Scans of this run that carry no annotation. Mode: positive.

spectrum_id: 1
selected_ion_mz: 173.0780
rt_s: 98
mz: [84.9593,104.0078,113.9646,117.0254,120.9693,121.0108,125.9853,131.9259,134.0279,139.0168,149.9437,150.0184,173.0783]
i: [12.32,10.64,7.84,8.97,9.80,5.04,16.53,13.16,5.88,7.56,9.24,5.88,100.00]

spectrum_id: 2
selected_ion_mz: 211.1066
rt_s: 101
mz: [107.0635,126.9343,133.0180,151.0904,164.0137,168.0661,169.1160,182.9540,184.9848,192.1006,193.1259,200.0204,211.1071]
i: [10.53,5.26,11.48,11.48,12.92,5.74,18.66,8.61,13.39,16.27,16.75,12.44,100.00]

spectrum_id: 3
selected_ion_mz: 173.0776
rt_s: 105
mz: [84.9597,99.0007,104.0056,131.9283,132.0041,143.9685,143.9977,148.0161,148.0324,148.9503,150.0148,155.9662,156.9803,159.9532,167.0094,168.9543,173.0780]
i: [7.71,6.23,5.94,12.76,14.25,7.71,7.71,5.94,6.23,6.53,32.64,8.61,5.64,7.12,8.31,4.45,100.00]

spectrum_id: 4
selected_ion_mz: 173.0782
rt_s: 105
mz: [113.9624,116.9718,127.0834,130.0863,131.9281,139.0210,141.1393,142.9977,143.9942,148.9965,150.0132,155.9745,173.0779]
i: [12.16,7.09,9.12,8.78,11.82,9.12,5.74,9.12,4.73,8.78,16.89,8.45,100.00]

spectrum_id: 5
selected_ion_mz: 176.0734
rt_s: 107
mz: [77.0010,84.9566,86.9746,86.9916,113.0356,119.0499,120.0102,122.0148,125.9960,130.0705,130.9926,132.9678,147.9649,148.1174,149.0132,156.1462,158.0003,159.0018,159.0481,161.0302,167.0212,176.0741]
i: [2.96,2.69,1.94,3.33,2.22,5.46,2.87,1.85,2.50,3.98,2.50,2.50,2.04,2.87,5.00,2.59,5.83,1.85,13.89,4.26,3.05,100.00]

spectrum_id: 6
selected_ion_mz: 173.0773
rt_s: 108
mz: [84.9581,110.9744,122.0201,131.9300,138.1066,143.9917,147.0513,149.9364,150.0140,151.0172,153.9996,167.9463,173.0762]
i: [15.60,8.60,6.69,6.69,11.46,6.69,5.10,6.69,27.08,9.23,10.83,4.46,100.00]

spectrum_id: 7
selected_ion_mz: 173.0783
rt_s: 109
mz: [84.9579,125.9811,132.0020,137.0496,140.9958,143.9933,146.0333,149.9420,150.0143,151.0184,173.0763]
i: [5.32,5.98,15.61,6.98,9.64,9.30,14.62,9.30,22.60,15.61,100.00]

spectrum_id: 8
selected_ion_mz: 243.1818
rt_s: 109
mz: [82.0645,102.0897,118.9239,136.0471,165.0521,166.1640,169.0994,172.9859,173.1181,193.1365,200.7678,202.1076,203.0204,203.1055,215.1378,243.1818]
i: [2.78,18.85,6.00,8.14,7.71,8.35,4.28,3.43,6.21,6.64,3.00,11.99,4.07,4.50,8.56,100.00]

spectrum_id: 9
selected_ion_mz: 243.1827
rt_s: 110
mz: [85.0661,102.0892,124.1203,129.1017,145.0748,162.0686,165.0556,176.9829,182.1366,193.1255,198.0172,202.0833,202.1051,214.0043,215.0753,215.1490,217.1646,218.0437,219.0226,219.9435,223.0174,243.1815]
i: [20.08,18.37,10.68,11.54,8.97,9.83,10.68,7.26,10.25,14.53,10.68,6.84,7.69,13.67,6.84,12.39,11.96,13.24,8.54,12.82,7.69,100.00]

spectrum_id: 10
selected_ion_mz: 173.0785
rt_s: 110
mz: [84.9589,90.9059,109.0628,110.9777,120.9812,128.0544,130.0224,131.9946,132.0082,140.9246,142.9823,150.0118,150.0420,173.0763]
i: [13.01,11.74,8.25,9.20,7.62,9.52,12.06,8.57,8.89,5.40,13.01,20.63,12.38,100.00]

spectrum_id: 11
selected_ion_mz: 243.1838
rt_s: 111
mz: [95.0819,102.0912,123.1163,137.9681,153.0165,155.0140,157.0413,174.0722,178.0665,182.0805,193.0457,193.1288,196.0524,199.1798,202.1090,243.1834]
i: [3.96,20.45,2.85,4.12,3.49,4.28,4.75,4.28,4.12,3.80,4.44,3.96,3.96,2.69,9.51,100.00]

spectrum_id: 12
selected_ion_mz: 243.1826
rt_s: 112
mz: [95.0826,102.0691,102.0876,110.9724,123.1157,124.1163,159.0038,159.9658,160.0778,165.0544,180.1644,193.1134,195.9650,199.0833,202.9665,239.0213,243.1801]
i: [7.18,8.69,25.44,5.69,11.08,6.88,5.09,8.69,3.89,8.69,6.59,8.39,6.59,5.99,5.69,7.48,100.00]

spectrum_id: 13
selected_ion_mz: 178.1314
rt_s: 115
mz: [84.9571,92.0543,97.9885,101.0057,112.9894,123.0127,132.0390,134.0279,135.0916,141.9315,148.0109,154.0383,154.9376,158.9715,167.0209,175.0420,178.1301]
i: [3.63,4.59,4.02,4.21,3.63,3.63,4.78,5.35,3.25,3.82,5.74,6.12,4.97,2.68,3.25,6.31,100.00]

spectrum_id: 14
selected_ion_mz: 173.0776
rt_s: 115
mz: [90.9016,125.9784,126.0917,131.9227,131.9995,133.0094,148.9781,149.0410,149.9380,150.0079,156.1009,156.9625,163.0504,173.0774]
i: [11.54,7.10,9.47,4.44,21.30,5.33,5.92,7.10,10.36,15.38,5.92,6.51,12.13,100.00]

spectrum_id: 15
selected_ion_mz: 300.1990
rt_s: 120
mz: [84.0811,102.0916,123.1143,141.1460,143.0929,145.0491,159.0593,181.0180,193.1388,202.0923,211.0302,216.1221,222.1820,230.1296,245.1471,250.1489,254.0135,254.9969,265.9795,298.1272,298.6969,300.1978]
i: [5.95,5.13,32.23,6.57,18.48,13.96,7.60,5.13,43.53,6.98,4.72,18.27,9.86,11.29,8.83,8.62,6.16,5.13,7.18,5.13,7.39,100.00]

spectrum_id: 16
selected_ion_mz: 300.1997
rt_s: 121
mz: [102.0885,123.1130,130.0894,143.0912,145.0457,159.0667,164.0670,193.1390,194.1412,202.1080,216.0660,216.0877,216.1230,219.1200,234.1805,241.0893,245.9372,250.1584,275.9750,283.0800,298.1739,300.2000]
i: [4.73,9.68,2.70,4.50,3.30,6.82,2.33,26.93,2.93,9.68,2.25,2.85,8.55,2.10,2.78,2.63,2.18,10.88,2.10,2.25,2.78,100.00]

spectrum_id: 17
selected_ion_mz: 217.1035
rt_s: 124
mz: [113.9833,126.0330,131.0001,133.0321,135.9222,139.0715,147.9850,151.9184,151.9391,165.0072,165.0923,195.9810,211.0130,212.9933,214.0255,217.1038]
i: [2.38,2.75,1.74,2.20,1.74,3.03,1.56,2.20,2.02,2.57,2.57,3.58,2.20,2.75,1.19,100.00]

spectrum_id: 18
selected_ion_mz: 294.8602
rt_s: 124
mz: [85.0847,102.0903,123.1154,145.0489,165.0197,183.2306,185.0795,186.9959,193.1347,194.9442,202.0837,202.1067,216.1240,219.0063,224.1583,261.8268,263.1653,266.8165,271.1467,277.2044,293.2068,294.8610]
i: [20.32,87.79,100.00,26.03,20.32,26.83,21.14,21.14,36.60,22.77,20.32,19.51,21.14,21.95,29.27,32.52,23.57,20.32,20.32,21.95,35.77,99.17]

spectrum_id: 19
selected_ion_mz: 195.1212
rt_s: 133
mz: [89.0602,109.0962,131.9720,133.0839,135.0423,149.0125,149.9877,155.9318,162.1768,162.2134,170.9389,170.9752,172.9791,173.0642,173.9822,191.0114,195.1207]
i: [28.13,19.79,25.00,28.13,100.00,18.75,22.91,20.84,13.54,21.88,22.91,16.66,17.71,25.00,18.75,22.91,69.79]

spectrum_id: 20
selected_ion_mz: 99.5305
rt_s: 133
mz: [87.0023,88.0213,90.0053,90.9455,96.0078]
i: [46.97,21.86,8.91,9.72,100.00]

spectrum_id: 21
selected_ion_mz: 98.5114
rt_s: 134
mz: [77.0042,82.9962,87.0035,89.0081,90.9436,95.0058,96.0113]
i: [97.56,97.56,87.79,85.35,29.27,73.19,100.00]

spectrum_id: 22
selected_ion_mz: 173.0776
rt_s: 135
mz: [76.0371,103.8593,115.0750,131.9585,137.0130,140.1085,141.1419,149.9394,150.0134,152.0181,154.9597,160.9512,161.0486,161.0668,163.0273,163.8033,173.0783]
i: [13.37,4.46,6.98,2.13,5.62,3.88,3.10,12.02,18.80,5.23,4.46,3.88,5.23,6.78,5.04,6.59,100.00]

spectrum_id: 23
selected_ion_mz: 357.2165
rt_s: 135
mz: [123.1165,128.0741,143.0928,154.9535,156.0500,159.0652,174.0478,176.0951,202.1067,203.1082,216.1217,217.1348,236.1264,250.1535,264.9453,285.2003,292.9483,324.2230,332.1205,341.2413,355.2509,357.2173]
i: [23.32,4.84,32.47,5.87,5.01,12.78,4.66,4.84,13.48,7.77,29.00,9.50,5.53,57.32,6.05,6.05,5.01,7.60,5.53,5.53,14.50,100.00]

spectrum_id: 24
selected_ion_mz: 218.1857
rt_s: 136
mz: [80.9459,112.1095,130.0856,131.0044,147.1136,149.0114,170.9630,173.0874,175.9915,177.9688,182.0284,199.0942,201.1617,212.9909,218.1839]
i: [3.86,12.36,17.76,4.44,10.04,4.83,2.32,8.69,3.28,5.60,9.46,5.02,11.78,4.63,100.00]

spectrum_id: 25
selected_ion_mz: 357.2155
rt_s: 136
mz: [122.9250,123.1158,143.0923,144.0636,145.0502,156.0982,197.0141,202.1103,203.1079,216.0298,216.1217,217.0828,227.1469,237.0025,239.0795,245.1532,250.1521,251.1455,288.9272,292.7289,355.2444,357.2149]
i: [6.40,23.17,18.30,6.71,10.36,9.45,7.93,30.79,6.71,7.93,32.01,7.32,10.97,9.15,9.15,7.01,23.17,10.06,7.93,8.84,8.54,100.00]

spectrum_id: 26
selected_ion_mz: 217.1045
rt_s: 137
mz: [77.0035,112.1134,130.0855,147.1096,148.9703,150.9820,167.0446,191.0102,197.0094,200.1229,205.0837,217.1047]
i: [4.01,4.01,6.45,15.16,3.66,5.40,7.32,3.83,4.01,2.96,4.35,100.00]

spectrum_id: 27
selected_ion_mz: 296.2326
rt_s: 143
mz: [83.0586,95.0582,112.0856,123.1117,124.0861,125.0856,125.1278,167.0737,184.1082,185.1121,188.9690,222.0242,235.0904,241.1213,252.0439,296.2322]
i: [8.56,4.32,3.57,0.81,22.67,2.31,0.70,0.75,20.35,2.01,0.86,0.86,0.75,0.75,0.92,100.00]

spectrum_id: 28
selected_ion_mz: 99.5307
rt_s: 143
mz: [87.0050,88.1023,90.9454,96.0075,96.0685,96.8545,97.0371]
i: [47.53,52.44,73.78,100.00,36.06,31.15,44.26]

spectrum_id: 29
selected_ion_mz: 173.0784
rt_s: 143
mz: [84.9575,97.0671,97.9946,125.9839,131.9290,132.0038,150.0161,155.1086,166.9989,173.0768]
i: [10.05,4.67,4.67,6.77,7.95,10.28,29.20,6.31,4.21,100.00]

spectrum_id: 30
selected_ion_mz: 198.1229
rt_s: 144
mz: [86.0306,97.0747,102.0583,106.9931,110.0804,125.0962,126.1009,138.0996,159.0138,174.9422,174.9697,176.0168,186.0721,193.0386,198.1199]
i: [6.02,18.29,5.79,4.17,6.25,7.18,7.87,11.11,5.55,3.93,4.17,9.03,6.95,4.40,100.00]

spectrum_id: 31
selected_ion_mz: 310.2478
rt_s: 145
mz: [97.0752,105.0367,121.0225,123.0740,126.1024,128.1010,138.0519,138.0994,142.0852,169.0635,189.0363,193.0894,198.1245,217.0441,223.1165,231.8624,247.2457,289.0702,289.8366,308.1534,308.2360,310.2463]
i: [10.98,9.18,6.99,8.58,25.15,5.19,5.59,15.17,4.79,6.59,6.19,5.99,31.93,6.19,5.59,6.99,6.38,5.59,4.99,5.99,5.19,100.00]

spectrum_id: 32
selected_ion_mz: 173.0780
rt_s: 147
mz: [84.0809,94.0753,112.0756,117.0772,119.0114,122.0153,128.0733,130.0844,131.9259,131.9966,132.9485,146.0585,149.9416,150.0107,150.9378,151.9889,156.1019,162.0646,164.9872,169.0305,173.0780]
i: [65.67,42.16,19.27,15.66,24.69,13.26,17.47,21.08,9.64,8.44,19.27,16.87,18.68,72.90,9.03,13.85,6.63,21.08,7.23,17.47,100.00]

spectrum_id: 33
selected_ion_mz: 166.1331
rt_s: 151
mz: [84.0217,84.0807,84.9590,87.0691,90.9771,102.9623,110.0735,120.9878,124.0341,125.9821,130.0861,131.0874,137.0273,143.0921,143.9951,156.0992,157.1024,162.0035,163.0220]
i: [20.45,100.00,40.89,18.24,8.29,14.92,14.37,12.15,17.68,47.51,55.22,33.69,13.81,15.47,33.69,8.84,22.09,25.98,15.47]

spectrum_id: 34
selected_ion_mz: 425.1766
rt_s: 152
mz: [90.9595,132.0103,142.0540,146.0260,151.9635,151.9819,153.9970,160.0585,179.9881,192.0314,193.0378,194.0381,202.1779,249.0150,258.1549,258.9742,304.1582,305.1559,306.1687,313.0571,382.0113,425.1772]
i: [3.43,36.65,3.16,11.01,2.98,8.67,9.11,2.98,2.98,54.69,2.98,3.88,3.88,2.53,3.88,3.07,30.22,6.23,5.60,3.07,4.42,100.00]

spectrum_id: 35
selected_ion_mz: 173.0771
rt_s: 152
mz: [84.0822,94.0757,103.0154,125.9866,130.0860,132.0024,134.0639,134.9963,144.0974,149.9370,150.0132,150.0504,153.9610,155.9731,156.1048,157.0154,161.0786,173.0771]
i: [7.24,3.27,2.84,2.42,8.10,13.21,3.12,4.26,3.69,5.26,27.42,2.84,3.98,3.27,5.26,3.84,7.39,100.00]

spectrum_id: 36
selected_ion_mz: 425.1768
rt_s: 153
mz: [132.0106,146.0246,147.0288,153.9844,180.0173,188.8328,192.0326,194.0486,202.1738,235.0065,253.0383,258.1505,266.0168,273.1709,288.9978,290.0929,299.9762,304.1525,305.1607,313.0471,354.8878,425.1770]
i: [13.39,5.62,2.47,2.02,1.97,1.86,21.83,3.82,1.86,1.86,1.97,2.14,1.86,2.02,1.86,2.08,2.02,2.76,3.15,2.02,1.91,100.00]

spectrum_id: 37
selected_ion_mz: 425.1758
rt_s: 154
mz: [132.0108,132.0303,133.0136,135.0123,146.0309,153.9957,160.0132,174.0151,192.0329,202.1822,222.9668,229.0784,237.0159,258.1514,272.1875,304.1519,305.1639,313.0533,328.9538,406.1017,420.9270,425.1783]
i: [35.67,5.45,7.95,4.67,7.79,5.29,5.45,7.01,50.78,5.76,4.52,4.36,4.52,8.72,12.46,10.90,4.52,4.52,4.67,5.14,6.54,100.00]

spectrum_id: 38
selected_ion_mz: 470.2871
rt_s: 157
mz: [142.0640,142.0856,146.0291,197.9843,201.0892,229.1147,242.9458,254.2102,255.2098,299.8731,303.9740,335.3667,361.7800,373.1418,373.9500,379.4517,404.9205,430.9673,431.0474,446.9065,448.9907,470.2892]
i: [4.12,33.30,3.99,3.63,3.87,6.05,3.51,64.65,16.83,3.15,3.39,4.36,3.39,3.27,3.87,3.99,3.27,3.39,3.27,3.51,4.12,100.00]

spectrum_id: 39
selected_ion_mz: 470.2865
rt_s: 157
mz: [86.0960,115.9553,135.0017,142.0875,143.0783,201.0798,201.2498,229.0809,230.8695,244.9617,254.2113,255.2168,256.2139,294.9724,331.9779,332.2238,348.0531,357.2346,386.1037,402.9786,436.9881,470.2883]
i: [4.13,3.20,3.33,30.54,3.47,3.73,3.60,3.47,3.33,3.60,100.00,15.73,3.60,5.07,4.67,5.47,3.87,3.47,4.13,4.53,3.33,89.75]

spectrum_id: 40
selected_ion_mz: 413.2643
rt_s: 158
mz: [142.0857,144.0665,241.1187,254.2109,255.2158,413.2647]
i: [38.26,4.61,10.44,97.31,15.14,100.00]

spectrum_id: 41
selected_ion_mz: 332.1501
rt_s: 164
mz: [130.0456,141.9940,142.0494,154.0600,156.0623,160.0040,160.0627,160.0862,176.0205,184.0602,202.0661,219.0980,220.0226,220.0803,220.1076,220.1330,240.1105,266.0375,307.2162,308.2118,322.9040,332.1482]
i: [4.07,2.20,4.34,2.00,1.94,33.52,2.54,1.80,1.87,5.54,2.67,2.07,17.36,2.74,1.94,2.00,2.14,1.94,2.80,2.47,2.07,100.00]

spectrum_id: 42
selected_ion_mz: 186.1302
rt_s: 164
mz: [75.0241,97.9703,99.0539,109.0894,117.9694,128.0674,130.9860,131.0517,145.1029,146.1041,162.0039,162.0595,163.1134,164.1224,167.0743,177.0193,179.9747,181.1249,181.9338,182.1266,183.0832,186.1322]
i: [6.45,5.38,7.53,5.65,7.26,6.72,6.45,7.53,14.78,8.87,7.79,5.11,100.00,9.14,8.06,6.18,6.18,37.92,9.41,11.02,6.18,34.94]

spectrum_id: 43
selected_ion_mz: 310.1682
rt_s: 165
mz: [120.0106,138.0213,139.0226,180.0342,198.0429,199.0526,310.1684]
i: [4.72,100.00,6.75,5.40,64.26,4.98,93.65]

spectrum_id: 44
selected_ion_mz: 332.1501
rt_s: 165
mz: [109.0634,130.0515,160.0038,171.0090,184.0568,195.9112,202.0186,219.0906,220.0263,227.2025,259.9522,260.0558,284.2220,286.2032,288.9500,289.9276,292.9544,294.9546,307.1311,314.0825,330.2404,332.1494]
i: [4.16,7.89,53.22,4.16,9.33,4.73,10.61,8.61,29.69,4.88,3.87,6.03,3.59,3.73,5.02,3.87,4.59,3.59,4.59,6.31,4.02,100.00]

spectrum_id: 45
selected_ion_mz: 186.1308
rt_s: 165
mz: [75.0254,84.9609,98.9886,116.0009,121.0671,127.0954,128.0698,128.0982,142.0869,143.9647,145.1056,161.9768,163.1142,164.1186,165.0206,166.9785,167.1464,180.9783,181.1256,181.9604,182.0909,186.1299]
i: [9.36,21.45,6.04,6.95,5.74,20.24,9.67,6.95,35.03,6.95,14.50,7.86,100.00,9.67,8.76,7.86,6.04,7.86,28.71,6.95,8.46,45.02]

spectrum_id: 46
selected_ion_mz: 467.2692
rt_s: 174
mz: [117.0353,122.0719,123.0780,140.0786,188.0506,189.0595,228.8935,239.1680,244.9335,281.1640,284.1200,312.9881,317.9964,332.9358,368.9255,372.8663,377.9588,384.9460,400.0240,442.8848,465.3076,467.2679]
i: [5.01,41.14,7.31,4.17,5.01,9.60,9.19,4.80,8.14,6.05,6.05,5.64,7.51,4.80,6.05,5.84,4.59,10.23,7.93,6.47,4.39,100.00]

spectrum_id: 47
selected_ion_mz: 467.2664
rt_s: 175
mz: [122.0703,123.0765,139.9985,144.0087,150.0732,167.0953,171.0486,173.0919,188.0766,209.0591,241.1565,243.1404,258.8616,261.1238,292.1776,302.8257,342.9891,400.9129,447.8784,448.4771,465.2021,467.2701]
i: [30.86,14.61,6.96,5.34,6.49,5.11,10.68,4.87,6.26,7.65,4.87,5.57,8.59,5.11,6.73,9.52,5.80,5.57,7.19,6.03,5.57,100.00]

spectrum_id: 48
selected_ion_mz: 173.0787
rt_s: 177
mz: [89.0574,122.0149,127.9856,131.9264,150.0135,153.9630,167.9512,173.0777]
i: [5.50,6.34,7.61,12.26,15.22,4.65,3.38,100.00]

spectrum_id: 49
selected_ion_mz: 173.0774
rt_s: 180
mz: [84.9593,90.9059,114.9736,130.0888,131.9298,132.0033,132.8904,150.0112,151.9365,173.0788]
i: [4.77,3.95,2.59,3.95,12.81,5.18,3.54,20.30,2.04,100.00]

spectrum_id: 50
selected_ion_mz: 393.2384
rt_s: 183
mz: [86.0221,94.0641,115.0308,128.0358,136.0751,137.0764,146.0433,154.9617,192.0640,202.1796,258.1703,259.1720,272.1624,286.9969,293.1024,328.9018,329.1617,336.2234,356.0316,366.8685,375.0673,393.2390]
i: [5.50,2.71,3.23,3.23,15.98,7.16,31.52,2.36,3.41,12.14,26.03,7.34,2.27,2.36,3.32,3.41,2.36,2.36,4.10,3.84,2.45,100.00]

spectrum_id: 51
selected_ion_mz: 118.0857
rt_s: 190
mz: [90.9009,97.9850,118.0843]
i: [6.68,7.80,100.00]

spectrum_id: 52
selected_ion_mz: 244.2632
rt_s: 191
mz: [149.0139,159.0080,167.0310,177.0107,178.1310,192.0497,206.9526,215.0264,220.8645,223.0313,227.1089,244.2655]
i: [8.98,11.02,12.24,9.80,11.02,13.06,13.46,6.53,10.21,8.98,6.12,100.00]

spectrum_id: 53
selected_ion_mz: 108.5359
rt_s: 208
mz: [78.0010,87.0036,95.0152,105.0077,105.0292,105.0961]
i: [64.31,100.00,38.57,60.01,42.85,18.57]

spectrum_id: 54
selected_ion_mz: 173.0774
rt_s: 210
mz: [122.0205,130.0568,130.9915,131.0093,131.9285,132.0006,143.9949,148.9774,149.9405,149.9882,150.0136,160.9880,162.0093,163.0200,165.0029,169.9951,173.0765]
i: [6.39,4.16,2.53,3.71,13.07,6.54,2.53,3.57,8.17,5.94,25.71,4.31,3.71,4.16,4.01,3.12,100.00]

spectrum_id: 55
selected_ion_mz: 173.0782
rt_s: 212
mz: [90.9029,118.9023,125.9855,130.0620,149.9406,150.0102,150.9622,151.9386,151.9548,152.9755,159.0011,162.0045,173.0787]
i: [15.66,8.33,7.07,6.82,5.55,14.90,5.55,5.81,4.04,5.81,8.33,4.29,100.00]

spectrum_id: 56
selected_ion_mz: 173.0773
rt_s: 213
mz: [79.0297,122.0168,131.9992,141.0369,149.0110,149.9411,150.0151,151.9401,151.9949,167.9489,168.0210,173.0771]
i: [7.02,4.17,10.53,6.80,5.48,20.40,21.50,5.26,6.14,5.04,4.82,100.00]

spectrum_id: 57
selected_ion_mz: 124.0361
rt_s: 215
mz: [107.0336,121.0213,124.0386]
i: [19.09,21.38,100.00]

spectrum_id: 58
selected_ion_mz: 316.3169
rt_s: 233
mz: [82.9429,101.0711,106.0335,137.1317,145.0152,149.0560,150.0670,161.0342,176.9978,177.0167,195.0287,219.0499,228.9408,248.9870,261.2245,278.1389,287.0250,292.9102,298.3091,313.9121,314.2646,316.3190]
i: [8.65,12.03,6.39,9.40,13.16,16.92,8.65,8.27,7.52,11.28,5.26,5.26,4.89,10.53,12.03,10.15,9.77,11.28,8.27,5.26,5.26,100.00]

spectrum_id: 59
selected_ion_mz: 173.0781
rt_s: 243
mz: [84.9372,104.0064,131.9304,144.0031,147.0609,149.9417,150.0155,150.9451,167.0206,167.9583,173.0767]
i: [5.90,8.04,27.61,8.04,4.82,4.56,16.09,5.90,6.43,7.78,100.00]

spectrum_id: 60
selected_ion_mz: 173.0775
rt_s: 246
mz: [86.9524,131.9272,149.9430,150.0131,167.9474,168.0033,169.0095,173.0786]
i: [2.75,13.32,4.23,8.67,5.29,6.34,3.59,100.00]

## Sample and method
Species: Mus musculus
Instrument: maXis
Preparation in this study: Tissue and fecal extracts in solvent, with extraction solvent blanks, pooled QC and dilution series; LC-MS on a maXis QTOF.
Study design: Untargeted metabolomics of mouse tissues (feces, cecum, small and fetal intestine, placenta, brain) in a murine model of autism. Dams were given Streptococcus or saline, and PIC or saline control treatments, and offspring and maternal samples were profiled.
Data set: CalTech murine model autism study
Tags: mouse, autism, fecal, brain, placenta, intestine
